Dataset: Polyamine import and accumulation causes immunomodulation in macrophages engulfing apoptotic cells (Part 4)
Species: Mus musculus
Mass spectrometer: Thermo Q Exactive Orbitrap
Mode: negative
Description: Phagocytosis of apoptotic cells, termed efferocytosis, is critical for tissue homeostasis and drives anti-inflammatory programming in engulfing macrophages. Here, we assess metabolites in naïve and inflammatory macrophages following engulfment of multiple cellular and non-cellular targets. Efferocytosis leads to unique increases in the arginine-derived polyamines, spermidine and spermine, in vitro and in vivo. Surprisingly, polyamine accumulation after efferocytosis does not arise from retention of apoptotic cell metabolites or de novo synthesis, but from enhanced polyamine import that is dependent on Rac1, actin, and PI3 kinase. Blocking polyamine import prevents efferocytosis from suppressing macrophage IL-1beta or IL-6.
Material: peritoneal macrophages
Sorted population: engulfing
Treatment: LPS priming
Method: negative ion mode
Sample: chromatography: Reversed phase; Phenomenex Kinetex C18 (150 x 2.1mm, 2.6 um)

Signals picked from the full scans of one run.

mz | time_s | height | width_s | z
106.039 | 135 | 5.3e6 | 3 | -
108.019 | 135 | 4.1e5 | 9 | -
73.015 | 136 | 2.8e5 | 16 | 1
106.039 | 137 | 7.3e6 | 2 | -
120.019 | 137 | 8.8e5 | 8 | 1
108.019 | 137 | 4.6e5 | 2 | -
100.998 | 138 | 7.0e5 | 26 | 1
124.014 | 138 | 3.7e5 | 15 | 1
83.023 | 139 | 2.2e6 | 3 | -
107.043 | 139 | 5.2e5 | 7 | -
108.019 | 139 | 4.4e5 | 2 | -
65.013 | 139 | 3.7e5 | 16 | -
390.312 | 139 | 2.4e5 | 49 | -
83.024 | 140 | 2.0e6 | 2 | -
107.035 | 140 | 1.5e6 | 8 | -
83.023 | 141 | 2.2e6 | 3 | -
106.039 | 142 | 1.0e7 | 5 | -
116.927 | 143 | 4.9e6 | 10 | -
389.309 | 143 | 1.0e6 | 49 | -
106.039 | 143 | 1.3e7 | 2 | 1
107.035 | 143 | 2.3e6 | 3 | -
112.984 | 143 | 4.7e5 | 31 | 1
116.927 | 146 | 4.5e6 | 2 | -
107.035 | 146 | 2.9e6 | 2 | -
108.019 | 146 | 4.0e5 | 7 | -
106.039 | 148 | 1.7e7 | 5 | 1
145.051 | 148 | 1.1e6 | 11 | -
83.023 | 148 | 3.3e6 | 4 | -
106.039 | 150 | 1.6e7 | 2 | -
107.043 | 152 | 1.0e6 | 6 | 1
83.023 | 153 | 3.3e6 | 2 | -
227.201 | 154 | 2.5e5 | 2 | 1
83.023 | 155 | 3.3e6 | 3 | -
107.043 | 156 | 9.1e5 | 1 | -
116.927 | 158 | 5.0e6 | 15 | -
117.927 | 158 | 5.8e5 | 23 | -
108.019 | 158 | 3.7e5 | 11 | -
106.039 | 158 | 1.9e7 | 5 | 1
83.023 | 158 | 3.9e6 | 3 | -
107.035 | 158 | 3.5e6 | 9 | -
